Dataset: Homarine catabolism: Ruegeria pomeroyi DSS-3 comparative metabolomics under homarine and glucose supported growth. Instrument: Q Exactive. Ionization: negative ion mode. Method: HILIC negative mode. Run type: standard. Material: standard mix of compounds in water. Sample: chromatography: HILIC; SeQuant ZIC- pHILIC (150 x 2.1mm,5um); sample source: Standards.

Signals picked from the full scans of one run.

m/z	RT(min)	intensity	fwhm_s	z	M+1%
122.0236	9.20	5.1e4	17	-	-
113.0345	9.20	4.4e4	12	-	-
188.0926	9.20	4.0e4	12	-	-
157.0510	9.21	1.9e5	9	-	-
288.9091	9.21	4.0e4	7	-	-
78.9176	9.23	6.4e4	105	-	-
148.0618	9.23	5.5e4	9	-	-
76.9868	9.24	6.9e4	7	-	-
121.0510	9.26	2.4e5	11	-	-
200.0935	9.26	7.6e4	7	-	-
165.0772	9.26	5.1e4	7	-	-
283.6374	9.26	4.3e4	25	-	-
171.0667	9.27	2.0e5	16	-	-
214.0814	9.27	1.2e5	5	-	-
172.0621	9.27	7.0e4	9	-	-
187.0616	9.27	5.8e4	9	-	-
346.1003	9.27	5.3e4	16	-	-
319.9544	9.27	4.6e4	7	-	-
453.9273	9.29	9.8e4	24	-	-
565.1754	9.30	7.9e4	11	-	-
377.9462	9.30	7.7e4	18	-	-
307.0582	9.32	7.1e4	16	-	-
304.0664	9.32	7.0e4	19	-	-
163.9989	9.32	5.8e4	15	-	-
119.0338	9.32	5.5e4	13	-	-
375.9498	9.33	4.0e5	20	-	-
345.0972	9.33	3.7e5	21	-	-
407.0989	9.35	2.1e5	13	-	-
473.2822	9.35	6.7e4	29	-	-
115.0025	9.35	5.6e4	13	-	-
87.0188	9.35	5.4e4	41	-	-
95.9835	9.37	5.4e4	25	-	-
61.0168	9.38	2.8e5	15	-	-
271.0040	9.38	1.7e5	16	-	-
335.0953	9.38	8.5e4	16	-	-
147.0290	9.38	5.7e4	7	-	-
84.0191	9.38	5.2e4	17	-	-
192.9107	9.38	3.9e4	11	-	-
143.0533	9.40	8.8e4	8	-	-
116.0341	9.40	4.6e4	8	-	-
249.0219	9.41	1.3e5	13	-	-
182.0427	9.41	9.8e4	19	-	-
298.9721	9.41	7.5e4	19	-	-
429.0812	9.41	4.9e4	12	-	-
196.9029	9.41	3.7e4	11	-	-
125.0056	9.43	8.5e4	16	-	-
376.9498	9.43	7.7e4	18	-	-
334.0268	9.44	1.9e5	16	-	-
66.0085	9.44	1.9e5	8	-	-
381.1513	9.44	1.7e5	15	-	-
67.0289	9.44	8.3e4	25	-	-
125.0041	9.44	5.9e4	20	-	-
113.0345	9.44	5.2e4	14	-	-
138.9518	9.46	3.1e5	5	-	-
412.0039	9.46	8.9e4	21	-	-
299.9689	9.47	7.1e4	17	-	-
115.0389	9.47	5.3e4	26	-	-
120.0555	9.49	2.9e5	16	-	-
131.0353	9.49	2.6e5	5	-	-
171.0668	9.49	2.1e5	6	-	-
159.0666	9.49	1.9e5	6	-	-
133.0509	9.49	1.8e5	6	-	-
469.0545	9.49	1.1e5	13	-	-
172.0620	9.49	9.7e4	9	-	-
108.0191	9.49	9.6e4	19	-	-
187.0615	9.49	8.7e4	22	-	-
225.0889	9.49	6.9e4	6	-	-
135.0665	9.49	6.6e4	5	-	-
202.0726	9.49	6.5e4	14	-	-
61.0256	9.49	5.6e4	8	-	-
146.0350	9.49	5.5e4	7	-	-
116.0242	9.49	4.7e4	5	-	-
140.4616	9.50	1.7e5	12	-	-
129.0546	9.50	4.1e4	9	-	-
115.0025	9.50	4.0e4	6	-	-
338.9818	9.52	1.0e5	12	-	-
173.9278	9.53	1.1e5	13	-	-
146.0237	9.53	5.6e4	14	-	-
88.9867	9.53	3.9e4	5	-	-
123.9011	9.55	1.0e5	20	-	-
140.4593	9.55	8.3e4	17	-	-
226.9430	9.56	1.7e5	10	-	-
199.1697	9.56	6.8e4	16	-	-
95.0276	9.56	5.0e4	6	-	-
81.9519	9.56	4.8e4	13	-	-
171.5156	9.58	2.3e5	15	-	-
106.9796	9.58	1.0e5	15	-	-
302.9106	9.58	9.7e4	14	-	-
140.9476	9.58	6.8e4	9	-	-
115.0057	9.58	6.0e4	56	-	-
168.0770	9.58	5.9e4	24	-	-
169.0974	9.58	5.0e4	11	-	-
96.9685	9.58	4.6e4	5	-	-
250.5056	9.59	7.9e4	8	-	-
76.9868	9.59	7.3e4	10	-	-
152.0455	9.59	7.1e4	12	-	-
94.9304	9.59	5.7e4	17	-	-
311.1686	9.59	5.1e4	15	-	-
94.0286	9.59	4.7e4	12	-	-
265.9320	9.62	1.0e5	12	-	-
548.1768	9.62	8.2e4	12	-	-
584.1619	9.62	6.4e4	9	-	-
140.9616	9.62	5.9e4	10	-	-
240.1117	9.62	4.9e4	13	-	-
518.0049	9.65	1.1e5	17	-	-
286.9119	9.65	7.6e4	38	-	-
165.0771	9.65	3.8e4	4	-	-
366.0219	9.67	1.2e5	16	-	-
491.0571	9.67	4.9e4	18	-	-
119.0239	9.67	4.3e4	4	-	-
122.0348	9.68	1.3e5	12	-	-
149.0459	9.68	9.2e4	11	-	-
198.0778	9.68	7.9e4	5	-	-
173.0821	9.68	6.7e4	17	-	-
190.0728	9.68	6.6e4	18	-	-
134.0712	9.68	5.8e4	13	-	-
135.0554	9.68	5.4e4	12	-	-
92.0242	9.70	2.9e5	6	-	-
413.0802	9.70	2.1e5	17	-	-
107.0432	9.70	1.5e5	7	-	-
66.0085	9.70	1.3e5	14	-	-
139.0501	9.70	5.5e4	5	-	-
164.0457	9.70	4.9e4	7	-	-
67.0289	9.71	7.9e4	6	-	-
69.0081	9.71	6.7e4	16	-	-
61.0256	9.71	5.6e4	23	-	-
150.0299	9.71	4.5e4	8	-	-
323.0974	9.71	4.4e4	9	-	-
122.0236	9.71	3.8e4	5	-	-
414.0812	9.74	5.3e4	10	-	-
460.2051	9.76	1.4e5	14	-	-
78.9656	9.77	2.1e5	255	-	-
129.0294	9.77	3.9e4	26	-	-
294.8884	9.79	5.2e4	17	-	-
308.0378	9.79	4.0e4	12	-	-
362.1571	9.80	1.1e5	11	-	-
95.9835	9.80	5.9e4	15	-	-
115.0025	9.80	4.0e4	15	-	-
315.0323	9.82	1.9e5	11	-	-
565.2360	9.82	1.4e5	12	-	-
305.1229	9.82	5.7e4	6	-	-
663.2842	9.83	7.6e4	15	-	-
181.0587	9.83	5.8e4	6	-	-
256.0592	9.85	3.1e5	19	-	-
119.0338	9.85	9.0e4	16	-	-
146.0450	9.85	5.3e4	8	-	-
227.2012	9.86	4.6e4	8	-	-
78.9176	9.88	5.2e4	18	-	-
96.9685	9.88	4.6e4	23	-	-
370.8687	9.89	1.7e5	14	-	-
202.0718	9.89	1.3e5	19	-	-
220.0824	9.89	9.3e4	19	-	-
80.0106	9.89	8.5e4	49	-	-
284.0750	9.89	8.0e4	17	-	-
136.9356	9.89	6.2e4	39	-	-
117.0909	9.89	5.3e4	23	-	-
304.1038	9.91	2.6e5	20	-	-
322.1143	9.91	2.6e5	18	1	15
227.0447	9.91	4.1e4	10	-	-
234.9213	9.92	1.6e5	21	-	-
210.9311	9.92	7.4e4	48	-	-
258.0369	9.92	6.7e4	12	-	-
469.1675	9.92	5.2e4	10	-	-
423.1621	9.94	1.8e5	19	-	-
478.1234	9.94	5.4e4	8	-	-
473.2819	9.94	4.1e4	6	-	-
150.0299	9.94	4.0e4	5	-	-
61.0166	9.96	3.0e5	6	-	-
294.8883	9.96	5.7e4	10	-	-
93.0082	9.99	9.3e4	10	-	-
108.0385	9.99	4.8e4	7	-	-
149.0459	10.00	1.0e5	6	-	-
90.0085	10.00	9.7e4	15	-	-
108.0191	10.00	9.6e4	14	-	-
173.0458	10.00	8.9e4	18	-	-
160.0507	10.00	6.8e4	10	-	-
152.0456	10.00	6.2e4	17	-	-
146.0350	10.00	6.2e4	11	-	-
113.0345	10.00	5.9e4	31	-	-
158.0464	10.00	5.2e4	9	-	-
61.0012	10.02	2.0e5	13	-	-
305.1074	10.02	4.4e4	11	-	-
146.0238	10.02	4.2e4	6	-	-
214.0812	10.03	1.6e5	18	-	-
115.0389	10.03	5.7e4	16	-	-
134.0461	10.03	4.9e4	7	-	-
94.0286	10.03	4.6e4	5	-	-
118.0399	10.05	2.2e5	22	-	-
144.0557	10.05	8.1e4	13	-	-
116.0243	10.05	5.7e4	8	-	-
190.0729	10.05	5.1e4	7	-	-
133.0396	10.05	4.8e4	11	-	-
266.9612	10.05	4.7e4	5	-	-
61.0167	10.06	2.4e5	16	-	-
619.2198	10.06	9.3e4	16	-	-
210.0589	10.08	1.3e5	16	-	-
84.0190	10.08	5.2e4	8	-	-
325.1139	10.08	5.0e4	10	-	-
105.9348	10.08	4.1e4	8	-	-
71.0126	10.09	1.3e5	15	-	-
227.2014	10.11	6.3e4	14	-	-
134.9720	10.11	5.7e4	29	-	-
283.6372	10.11	4.8e4	8	-	-
112.0141	10.11	3.7e4	7	-	-
82.0398	10.12	3.4e5	8	-	-
65.9973	10.12	2.2e5	12	-	-
122.0349	10.12	2.0e5	5	-	-
124.0505	10.12	1.7e5	10	-	-
114.0184	10.12	1.1e5	23	-	-
161.0450	10.12	1.1e5	35	-	-
127.0502	10.12	5.5e4	16	-	-
92.0242	10.14	3.9e5	8	-	-
68.0130	10.14	3.6e5	8	-	-
120.0555	10.14	3.5e5	27	-	-
136.0506	10.14	3.3e5	9	-	-
133.0508	10.14	3.2e5	4	-	-
163.0616	10.14	3.0e5	12	-	-
148.0506	10.14	2.9e5	10	-	-
131.0353	10.14	2.8e5	4	-	-
121.0509	10.14	2.6e5	7	-	-
159.0667	10.14	2.3e5	6	-	-
171.0668	10.14	2.3e5	8	-	-
130.0400	10.14	2.3e5	22	-	-
186.0777	10.14	2.2e5	6	-	-
157.0510	10.14	2.1e5	7	-	-
147.0667	10.14	1.9e5	4	-	-
175.0617	10.14	1.7e5	12	-	-
138.0663	10.14	1.5e5	9	-	-
111.0552	10.14	1.4e5	15	-	-
162.0664	10.14	1.4e5	6	-	-
146.0713	10.14	1.4e5	5	-	-
95.0239	10.14	1.3e5	20	-	-
177.0773	10.14	1.3e5	19	-	-
198.0779	10.14	1.2e5	6	-	-
172.0620	10.14	1.2e5	4	-	-
108.0191	10.14	1.1e5	5	-	-
93.0082	10.14	1.1e5	4	-	-
173.0823	10.14	1.1e5	7	-	-
119.0239	10.14	9.7e4	7	-	-
134.0713	10.14	8.7e4	17	-	-
89.0133	10.14	8.2e4	14	-	-
164.0457	10.14	5.7e4	17	-	-
373.0263	10.15	1.8e5	16	-	-
299.0982	10.15	1.7e5	11	-	-
289.0696	10.15	1.1e5	14	-	-
449.1515	10.15	1.0e5	8	-	-
78.9177	10.15	5.2e4	12	-	-
115.0025	10.15	4.7e4	13	-	-
408.1180	10.17	2.2e5	9	-	-
275.0750	10.17	1.7e5	13	-	-
507.1927	10.17	1.1e5	7	-	-
295.0490	10.17	8.9e4	15	-	-
116.0341	10.17	7.2e4	48	-	-
61.0256	10.17	6.2e4	17	-	-
369.0162	10.18	1.1e5	24	-	-
217.0326	10.18	5.8e4	16	-	-
329.9801	10.18	5.2e4	15	-	-
210.9312	10.18	4.9e4	8	-	-
578.1871	10.20	3.4e5	23	1	24
77.9683	10.20	2.2e5	323	-	-
134.0462	10.20	4.3e4	7	-	-
61.9981	10.21	1.4e5	177	-	-
446.9936	10.21	1.3e5	26	-	-
316.0884	10.21	1.2e5	14	-	-
309.0432	10.21	1.1e5	10	-	-
129.0182	10.21	7.0e4	30	-	-
407.9572	10.21	5.8e4	13	-	-
117.9275	10.21	4.1e4	12	-	-
79.9561	10.25	1.5e5	16	-	-
96.0078	10.25	5.3e4	16	-	-
185.0823	10.25	3.8e4	7	-	-
122.0236	10.25	3.7e4	8	-	-
169.0973	10.26	3.7e4	12	-	-
121.0284	10.28	1.8e5	29	-	-
331.0253	10.28	9.5e4	13	-	-
175.9991	10.28	8.6e4	19	-	-
165.0773	10.28	5.2e4	10	-	-
405.9604	10.29	3.6e5	17	1	18
155.0167	10.29	1.1e5	23	-	-
123.9481	10.29	5.3e4	105	-	-
327.9832	10.31	3.6e5	19	-	-
165.0185	10.31	3.1e5	28	-	-
263.0967	10.31	5.3e4	10	-	-
72.9919	10.32	9.3e4	28	-	-
483.9377	10.32	6.8e4	14	-	-
61.0368	10.32	5.7e4	14	-	-
144.0557	10.34	1.1e5	10	-	-
108.0555	10.34	8.9e4	21	-	-
123.0189	10.34	6.0e4	13	-	-
94.9305	10.34	5.3e4	14	-	-
123.9038	10.34	4.8e4	7	-	-
211.9120	10.34	4.3e4	5	-	-
293.0450	10.35	2.8e5	26	-	-
88.0392	10.35	1.8e5	18	-	-
78.9176	10.35	4.4e4	5	-	-
134.0349	10.37	2.2e5	13	-	-
77.0054	10.37	1.0e5	13	-	-
160.0507	10.37	7.5e4	6	-	-
149.0459	10.37	6.9e4	11	-	-
203.0934	10.37	6.3e4	9	-	-
210.0780	10.37	6.2e4	7	-	-
187.0617	10.37	6.1e4	11	-	-
190.0728	10.37	5.6e4	11	-	-
161.0824	10.37	5.5e4	12	-	-
157.0112	10.37	5.3e4	11	-	-
119.0239	10.37	4.7e4	9	-	-
146.0349	10.37	4.4e4	14	-	-
145.0510	10.38	3.9e5	7	-	-
65.0132	10.38	3.8e5	9	-	-
82.0286	10.38	3.5e5	17	-	-
68.0130	10.38	3.5e5	7	-	-
122.0348	10.38	1.5e5	11	-	-
67.0289	10.38	6.9e4	7	-	-
150.0300	10.38	6.7e4	9	-	-
198.0779	10.38	6.0e4	25	-	-
113.0345	10.38	5.5e4	17	-	-
286.9118	10.38	4.3e4	12	-	-
129.0294	10.38	3.8e4	7	-	-
61.0165	10.40	4.0e5	14	-	-
134.0713	10.40	6.8e4	5	-	-
167.0568	10.43	6.8e4	15	-	-
336.0970	10.45	1.7e5	12	-	-
149.0268	10.46	3.3e5	13	-	-
133.0589	10.46	4.8e4	9	-	-
135.0665	10.46	4.5e4	11	-	-
377.1300	10.48	7.7e4	11	-	-
135.0553	10.48	6.0e4	11	-	-
170.9961	10.49	6.4e4	20	-	-
173.0457	10.49	4.0e4	14	-	-
152.0455	10.52	5.9e4	16	-	-
72.0079	10.52	5.9e4	59	-	-
152.0343	10.52	4.4e4	7	-	-
473.2829	10.52	3.8e4	12	-	-
61.0171	10.54	3.6e5	5	-	-
168.0493	10.54	5.1e4	19	-	-
96.9684	10.54	4.8e4	19	-	-
163.0609	10.55	2.2e5	19	-	-
244.0672	10.55	1.5e5	13	-	-
363.0228	10.55	4.7e4	9	-	-
134.9595	10.55	4.2e4	13	-	-
223.0275	10.57	3.0e5	13	-	-
217.0480	10.57	2.0e5	14	-	-
301.0052	10.57	1.8e5	14	-	-
95.9749	10.57	1.7e5	34	-	-
203.0531	10.57	1.5e5	12	-	-
219.0449	10.57	8.3e4	9	-	-
156.9955	10.57	4.7e4	10	-	-
61.0012	10.58	2.7e5	9	-	-
282.9947	10.58	1.9e5	13	-	-
363.1510	10.58	5.8e4	6	-	-
89.0231	10.58	5.3e4	8	-	-
319.0158	10.58	4.9e4	8	-	-
96.9836	10.60	2.4e5	242	-	-
171.1382	10.60	6.5e4	24	-	-
300.1296	10.60	4.9e4	8	-	-
78.9177	10.60	4.9e4	6	-	-
61.0166	10.63	4.1e5	6	-	-
243.0178	10.65	2.2e5	23	-	-
263.0967	10.65	6.0e4	7	-	-
211.9119	10.65	5.7e4	19	-	-
210.9311	10.65	5.4e4	17	-	-
123.9048	10.66	4.2e4	19	-	-
286.9119	10.68	6.8e4	50	-	-
123.9009	10.68	6.0e4	31	-	-
61.0048	10.68	5.2e4	5	-	-
152.0344	10.68	4.7e4	9	-	-
156.9957	10.68	4.5e4	7	-	-
117.9275	10.68	3.7e4	21	-	-
61.0366	10.69	5.5e4	7	-	-
239.1400	10.71	6.6e4	13	-	-
147.0289	10.74	9.2e4	29	-	-
570.2144	10.74	5.0e4	11	-	-
218.9631	10.74	3.9e4	8	-	-
294.8882	10.75	8.5e4	9	-	-
189.0537	10.75	4.2e4	6	-	-
189.0528	10.75	3.8e4	9	-	-
170.0450	10.77	1.9e5	30	-	-
612.2252	10.77	1.0e5	13	-	-
131.0353	10.79	2.3e5	6	-	-
320.0110	10.79	1.3e5	25	-	-
362.0218	10.79	9.2e4	26	-	-
145.0510	10.80	3.8e5	8	-	-
144.0656	10.80	3.5e5	28	-	-
120.0556	10.80	3.1e5	5	-	-
150.0663	10.80	2.9e5	4	-	-
118.0399	10.80	2.6e5	7	-	-
130.0400	10.80	2.5e5	4	-	-
148.0507	10.80	2.4e5	6	-	-
134.0349	10.80	2.3e5	8	-	-
159.0667	10.80	2.1e5	5	-	-
133.0509	10.80	2.0e5	15	-	-
157.0510	10.80	1.9e5	7	-	-
85.0282	10.80	1.6e5	28	-	-
146.0714	10.80	1.3e5	6	-	-
172.0621	10.80	1.1e5	9	-	-
162.0665	10.80	1.1e5	15	-	-
187.0618	10.80	1.0e5	15	-	-
96.0555	10.80	9.5e4	12	-	-
189.0774	10.80	9.2e4	19	-	-
397.9883	10.80	8.9e4	26	-	-
